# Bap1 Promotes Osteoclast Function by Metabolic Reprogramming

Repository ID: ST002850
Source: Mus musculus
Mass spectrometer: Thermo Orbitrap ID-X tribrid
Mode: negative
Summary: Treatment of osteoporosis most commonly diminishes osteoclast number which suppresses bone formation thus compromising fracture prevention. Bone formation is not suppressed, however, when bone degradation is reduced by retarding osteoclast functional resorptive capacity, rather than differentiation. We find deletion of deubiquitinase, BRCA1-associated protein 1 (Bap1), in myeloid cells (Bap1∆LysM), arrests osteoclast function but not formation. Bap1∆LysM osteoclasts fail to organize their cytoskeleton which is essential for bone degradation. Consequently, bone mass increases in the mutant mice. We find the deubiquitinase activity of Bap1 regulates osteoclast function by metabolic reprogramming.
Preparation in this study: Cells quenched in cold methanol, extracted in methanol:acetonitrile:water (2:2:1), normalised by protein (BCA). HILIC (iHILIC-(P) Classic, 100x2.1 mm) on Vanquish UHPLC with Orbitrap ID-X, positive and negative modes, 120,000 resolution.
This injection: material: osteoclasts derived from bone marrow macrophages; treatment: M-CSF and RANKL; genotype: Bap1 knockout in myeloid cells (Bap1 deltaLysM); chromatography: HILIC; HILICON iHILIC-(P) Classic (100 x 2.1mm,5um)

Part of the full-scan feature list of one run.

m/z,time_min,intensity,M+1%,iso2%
420.129,3.69,8.9e3,-,-
136.863,3.69,8.5e3,-,-
256.131,3.69,5.1e3,-,-
435.323,3.69,3.7e3,-,-
211.931,3.69,3.7e3,-,-
125.946,3.69,2.9e3,-,-
213.150,3.69,2.8e3,-,-
205.072,3.69,1.4e3,-,-
267.064,3.72,2.8e4,-,-
173.057,3.72,1.3e4,-,-
187.072,3.72,7.8e3,-,-
267.091,3.72,6.5e3,-,-
107.025,3.72,6.3e3,-,-
638.427,3.72,5.5e3,-,-
242.176,3.72,5.3e3,-,-
115.030,3.72,4.8e3,-,-
69.009,3.72,4.5e3,-,-
348.997,3.72,4.2e3,-,-
185.057,3.72,4.2e3,-,-
239.140,3.72,4.2e3,-,-
243.124,3.72,4.0e3,-,-
543.139,3.72,3.3e3,-,-
217.108,3.72,3.1e3,-,-
80.975,3.72,3.1e3,-,-
133.051,3.72,2.8e3,-,-
153.007,3.72,2.4e3,-,-
108.045,3.72,2.4e3,-,-
229.072,3.72,2.3e3,-,-
144.057,3.72,2.3e3,-,-
163.025,3.72,1.8e3,-,-
141.067,3.72,1.8e3,-,-
267.060,3.75,1.1e4,-,-
253.218,3.75,5.8e3,-,-
257.140,3.75,3.2e3,-,-
158.118,3.75,3.0e3,-,-
112.004,3.75,1.8e3,-,-
166.064,3.78,3.9e4,-,-
130.957,3.78,3.6e4,-,-
93.009,3.78,3.4e4,-,-
572.130,3.78,3.0e4,-,-
162.982,3.78,2.1e4,-,-
173.495,3.78,2.0e4,-,-
274.062,3.78,1.8e4,-,-
91.030,3.78,1.8e4,-,-
642.320,3.78,1.7e4,40,52
351.102,3.78,1.7e4,14,-
304.048,3.78,1.7e4,-,-
74.025,3.78,1.5e4,-,-
506.165,3.78,1.4e4,-,-
92.025,3.78,1.3e4,-,-
387.079,3.78,1.3e4,-,-
237.125,3.78,1.2e4,-,-
236.106,3.78,1.1e4,-,-
535.153,3.78,1.0e4,41,-
309.108,3.78,8.9e3,-,-
124.007,3.78,8.4e3,-,-
306.076,3.78,7.8e3,-,-
306.044,3.78,6.7e3,-,-
203.067,3.78,6.3e3,-,-
397.079,3.78,6.3e3,-,-
242.044,3.78,6.1e3,-,-
133.052,3.78,5.3e3,-,-
417.179,3.78,4.7e3,-,-
185.082,3.78,4.6e3,-,-
346.999,3.78,4.1e3,-,-
238.109,3.78,4.0e3,-,-
319.240,3.78,3.9e3,-,-
239.044,3.78,3.9e3,-,-
150.888,3.78,3.5e3,-,-
297.244,3.78,3.2e3,-,-
75.763,3.78,3.2e3,-,-
361.008,3.78,3.0e3,-,-
245.103,3.78,3.0e3,-,-
215.129,3.78,2.9e3,-,-
207.051,3.78,2.9e3,-,-
148.007,3.78,2.9e3,-,-
233.103,3.78,2.8e3,-,-
151.051,3.78,2.4e3,-,-
185.118,3.78,2.4e3,-,-
246.057,3.81,3.7e4,10,31
132.868,3.81,3.2e4,-,-
426.286,3.81,2.2e4,-,-
400.263,3.81,2.0e4,-,-
173.496,3.81,1.7e4,-,-
303.060,3.81,1.4e4,-,-
276.059,3.81,1.1e4,-,-
506.167,3.81,1.1e4,-,-
642.315,3.81,1.1e4,61,79
330.069,3.81,1.1e4,-,-
329.152,3.81,1.0e4,23,36
134.074,3.81,8.2e3,-,-
178.064,3.81,8.1e3,-,-
378.233,3.81,7.1e3,-,-
402.260,3.81,6.9e3,-,-
291.210,3.81,6.6e3,-,-
238.085,3.81,6.1e3,-,-
303.062,3.81,5.9e3,-,-
279.233,3.81,5.5e3,-,-
325.032,3.81,4.4e3,-,-
139.051,3.81,4.2e3,-,-
297.194,3.81,4.1e3,-,-
75.763,3.81,4.0e3,-,-
389.075,3.81,3.9e3,-,-
259.119,3.81,3.8e3,-,-
229.131,3.81,3.8e3,-,-
248.974,3.81,3.2e3,-,-
175.061,3.81,3.0e3,-,-
149.047,3.81,3.0e3,-,-
234.931,3.81,3.0e3,-,-
131.084,3.81,2.9e3,-,-
182.057,3.81,2.9e3,-,-
136.071,3.81,2.9e3,-,-
514.139,3.81,2.9e3,-,-
118.030,3.81,2.5e3,-,-
108.020,3.81,2.3e3,-,-
267.065,3.83,3.5e4,-,-
178.051,3.83,2.7e4,-,-
267.085,3.83,2.3e4,-,-
293.070,3.83,5.5e3,-,-
155.046,3.83,5.2e3,-,-
118.041,3.83,5.1e3,-,-
508.162,3.83,4.6e3,-,-
399.077,3.83,4.6e3,-,-
325.184,3.83,4.3e3,-,-
251.945,3.83,3.3e3,-,-
157.052,3.83,2.7e3,-,-
201.035,3.83,2.3e3,-,-
110.976,3.83,2.0e3,-,-
167.058,3.83,1.8e3,-,-
229.135,3.86,4.0e4,21,-
294.029,3.86,7.0e3,-,-
254.939,3.86,6.3e3,-,-
199.038,3.86,6.1e3,-,-
269.249,3.86,4.8e3,-,-
311.169,3.86,4.5e3,-,-
132.020,3.86,2.8e3,-,-
131.957,3.86,2.7e3,-,-
92.022,3.86,2.4e3,-,-
388.082,3.86,2.3e3,-,-
158.036,3.86,1.9e3,-,-
93.009,3.89,3.3e4,-,-
126.905,3.89,1.5e4,-,-
98.025,3.89,1.5e4,-,-
215.033,3.89,1.3e4,-,-
68.014,3.89,9.8e3,-,-
407.024,3.89,7.8e3,-,-
273.125,3.89,4.9e3,-,-
175.047,3.89,3.3e3,-,-
170.082,3.89,2.9e3,-,-
103.015,3.89,2.6e3,-,-
138.890,3.89,2.2e3,-,-
303.233,3.89,2.1e3,-,-
156.946,3.89,2.0e3,-,-
71.014,3.89,1.8e3,-,-
137.940,3.89,1.8e3,-,-
89.024,3.92,4.1e4,-,-
70.946,3.92,2.1e4,-,-
312.908,3.92,1.4e4,-,-
217.030,3.92,5.6e3,-,-
108.902,3.92,5.3e3,-,-
141.021,3.92,4.9e3,-,-
167.067,3.92,4.7e3,-,-
632.325,3.92,3.1e3,-,-
449.026,3.92,2.7e3,-,-
155.071,3.92,2.2e3,-,-
178.054,3.92,1.9e3,-,-
132.868,3.95,3.3e4,-,-
196.065,3.95,2.3e4,-,-
229.049,3.95,7.8e3,-,-
174.964,3.95,6.6e3,-,-
275.935,3.95,4.3e3,-,-
409.021,3.95,3.2e3,-,-
167.013,3.95,3.0e3,-,-
207.072,3.95,1.6e3,-,-
110.036,3.95,1.6e3,-,-
168.050,3.95,1.6e3,-,-
142.973,3.98,1.7e4,-,-
314.905,3.98,6.9e3,-,-
329.923,3.98,6.4e3,-,-
96.922,3.98,6.2e3,-,-
467.225,3.98,5.9e3,-,-
128.999,3.98,5.5e3,-,-
132.946,3.98,4.3e3,-,-
462.192,3.98,3.3e3,-,-
231.046,3.98,3.0e3,-,-
176.961,3.98,2.7e3,-,-
320.161,3.98,2.6e3,-,-
200.951,3.98,2.3e3,-,-
333.915,3.98,2.0e3,-,-
259.921,3.98,2.0e3,-,-
336.899,3.98,1.9e3,-,-
78.959,3.98,1.9e3,-,-
380.905,3.98,1.4e3,-,-
136.892,4.01,3.2e4,-,-
313.908,4.01,4.3e3,-,-
130.996,4.01,3.1e3,-,-
356.915,4.01,2.1e3,-,-
302.928,4.01,1.6e3,-,-
130.957,4.04,3.8e4,-,-
89.025,4.04,3.5e4,-,-
266.090,4.04,3.0e4,-,-
93.010,4.04,2.5e4,-,-
302.066,4.04,1.5e4,11,33
142.051,4.04,8.4e3,-,-
199.954,4.04,3.9e3,-,-
434.893,4.04,2.7e3,-,-
621.322,4.04,2.7e3,-,-
253.942,4.04,2.5e3,-,-
308.099,4.04,1.7e3,-,-
278.928,4.04,1.6e3,-,-
143.108,4.04,1.5e3,-,-
94.925,4.07,4.2e4,-,-
198.954,4.07,3.7e4,-,-
258.075,4.07,3.3e4,6,27
91.022,4.07,3.2e4,-,-
168.061,4.07,2.6e4,6,-
252.942,4.07,1.4e4,-,-
305.018,4.07,1.2e4,-,-
222.098,4.07,9.3e3,-,-
360.033,4.07,7.4e3,-,-
728.155,4.07,7.1e3,-,-
467.227,4.07,6.3e3,25,-
621.316,4.07,6.0e3,-,-
141.021,4.07,3.8e3,-,-
132.030,4.07,3.8e3,-,-
218.103,4.07,3.0e3,-,-
144.045,4.07,2.8e3,-,-
152.884,4.07,2.2e3,-,-
225.026,4.07,1.9e3,-,-
273.135,4.07,1.5e3,-,-
123.021,4.07,1.5e3,-,-
195.045,4.07,1.3e3,-,-
134.943,4.07,1.3e3,-,-
257.057,4.07,1.2e3,-,-
142.973,4.10,1.7e4,-,-
89.970,4.10,1.0e4,-,-
197.958,4.10,7.7e3,-,-
156.041,4.10,6.5e3,-,-
236.079,4.10,3.5e3,-,-
179.050,4.10,2.9e3,-,-
362.029,4.10,2.2e3,-,-
283.079,4.10,2.0e3,-,-
138.033,4.10,1.2e3,-,-
162.982,4.13,2.2e4,-,-
714.335,4.13,1.1e4,-,-
356.662,4.13,1.0e4,-,-
714.326,4.13,8.3e3,-,-
130.091,4.13,4.0e3,-,-
155.002,4.16,2.5e4,-,-
75.009,4.16,1.3e4,-,-
430.196,4.16,4.5e3,-,-
581.258,4.16,3.3e3,-,-
219.078,4.16,1.8e3,-,-
494.275,4.16,1.8e3,-,-
72.943,4.19,3.1e4,-,-
162.982,4.19,2.4e4,-,-
166.054,4.19,1.6e4,-,-
430.194,4.19,6.2e3,-,-
254.698,4.19,3.7e3,-,-
344.035,4.19,1.7e3,-,-
178.051,4.22,2.8e4,-,-
142.973,4.22,2.5e4,-,-
504.137,4.22,5.3e3,-,-
500.279,4.22,1.8e3,-,-
278.055,4.25,3.2e4,7,29
89.970,4.25,1.4e4,-,-
243.062,4.25,1.3e4,8,-
125.946,4.25,8.1e3,-,-
242.078,4.25,6.8e3,-,-
411.686,4.25,6.6e3,-,-
504.135,4.25,4.5e3,-,-
460.177,4.25,2.6e3,-,-
153.030,4.25,2.5e3,-,-
130.957,4.28,2.9e4,-,-
126.905,4.28,1.2e4,-,-
824.384,4.28,8.3e3,52,-
824.374,4.28,7.8e3,-,-
545.740,4.28,4.9e3,-,-
126.020,4.28,1.7e3,-,-
556.237,4.28,1.2e3,-,-
184.020,4.31,4.0e4,4,32
93.010,4.31,2.3e4,-,-
187.038,4.31,1.3e4,-,-
497.235,4.31,2.7e3,-,-
134.897,4.31,1.4e3,-,-
854.395,4.34,1.1e4,39,-
426.692,4.34,8.8e3,46,-
150.039,4.34,1.8e3,-,-
98.969,4.34,1.6e3,-,-
524.246,4.34,1.6e3,-,-
105.019,4.37,2.5e4,-,-
102.020,4.37,1.6e4,-,-
649.305,4.37,6.5e3,-,-
330.167,4.37,2.3e3,-,-
255.035,4.37,1.9e3,-,-
83.025,4.40,4.3e4,-,-
187.038,4.40,4.2e4,5,27
203.082,4.40,2.2e4,-,-
123.949,4.40,1.1e4,-,-
151.061,4.40,5.5e3,-,-
685.203,4.40,5.1e3,58,-
428.288,4.40,3.1e3,-,-
557.340,4.40,2.2e3,-,-
466.261,4.40,1.6e3,-,-
150.889,4.40,1.3e3,-,-
357.251,4.40,1.2e3,-,-
132.868,4.44,3.2e4,-,-
342.096,4.44,9.1e3,43,-
464.265,4.44,4.4e3,-,-
629.294,4.44,2.5e3,-,-
492.271,4.44,2.2e3,-,-
215.067,4.44,1.8e3,-,-
631.292,4.44,1.6e3,-,-
393.228,4.44,1.6e3,-,-
528.247,4.44,1.6e3,-,-
407.207,4.44,1.5e3,-,-
456.294,4.44,1.2e3,-,-
130.957,4.47,2.7e4,-,-
196.065,4.47,1.4e4,-,-
87.009,4.47,1.2e4,-,-
256.094,4.47,5.5e3,-,-
685.196,4.47,5.5e3,54,-
575.333,4.47,3.9e3,-,-
593.318,4.47,2.0e3,-,-
539.356,4.47,1.4e3,-,-
356.983,4.47,1.4e3,-,-
178.051,4.50,3.7e4,-,-
140.976,4.50,3.4e4,-,-
105.019,4.50,2.7e4,-,-
239.059,4.50,2.6e4,11,29
686.143,4.50,1.3e4,-,-
152.002,4.50,1.0e4,-,-
342.567,4.50,9.5e3,-,-
350.109,4.50,8.4e3,-,-
242.115,4.50,8.3e3,-,-
116.051,4.50,3.5e3,-,-
98.974,4.50,3.2e3,-,-
447.210,4.50,2.0e3,-,-
278.092,4.50,1.7e3,-,-
142.066,4.50,1.4e3,-,-
202.120,4.50,1.2e3,-,-
88.004,4.53,1.2e4,-,-
132.954,4.53,1.0e4,-,-
182.057,4.53,6.0e3,-,-
572.115,4.53,3.6e3,-,-
125.946,4.56,1.3e4,-,-
462.989,4.56,1.5e3,-,-
124.007,4.59,2.8e4,-,-
259.130,4.59,2.1e4,-,-
173.056,4.59,1.5e4,-,-
141.020,4.59,3.5e3,-,-
146.082,4.59,3.4e3,-,-
229.048,4.59,2.2e3,-,-
293.207,4.59,1.7e3,-,-
93.045,4.59,1.2e3,-,-
116.072,4.62,3.1e4,-,-
157.098,4.62,3.2e3,-,-
208.029,4.62,3.1e3,-,-
100.004,4.62,1.5e3,-,-
166.027,4.62,1.2e3,-,-
187.098,4.65,2.8e4,12,-
238.039,4.65,3.8e3,-,-
438.667,4.65,3.4e3,-,-
111.056,4.65,1.9e3,-,-
132.030,4.69,3.5e4,-,-
255.075,4.69,1.5e4,10,31
131.046,4.69,3.8e3,-,-
125.097,4.69,2.9e3,-,-
221.082,4.69,1.6e3,-,-
223.074,4.69,1.3e3,-,-
208.935,4.72,3.2e4,-,-
116.035,4.72,2.7e4,5,-
152.048,4.72,2.3e4,-,-
91.022,4.72,1.6e4,-,-
685.204,4.72,6.3e3,-,-
154.045,4.72,6.2e3,-,-
152.030,4.72,4.6e3,-,-
242.078,4.72,4.1e3,-,-
685.194,4.72,3.6e3,-,-
293.115,4.72,3.3e3,-,-
207.051,4.72,3.0e3,-,-
128.038,4.72,1.7e3,-,-
287.137,4.72,1.4e3,-,-
157.036,4.75,3.7e4,-,-
89.970,4.75,2.7e4,-,-
150.033,4.75,1.5e4,-,-
118.992,4.75,8.2e3,-,-
342.097,4.75,6.3e3,-,-
166.009,4.75,6.3e3,-,-
615.266,4.75,6.0e3,-,-
581.290,4.75,4.1e3,-,-
110.917,4.75,3.8e3,-,-
382.083,4.75,3.1e3,-,-
187.061,4.75,2.1e3,-,-
129.042,4.75,1.5e3,-,-
328.484,4.75,1.5e3,-,-
409.985,4.75,1.5e3,-,-
112.015,4.75,1.2e3,-,-
125.946,4.78,1.7e4,-,-
288.779,4.78,1.1e4,-,-
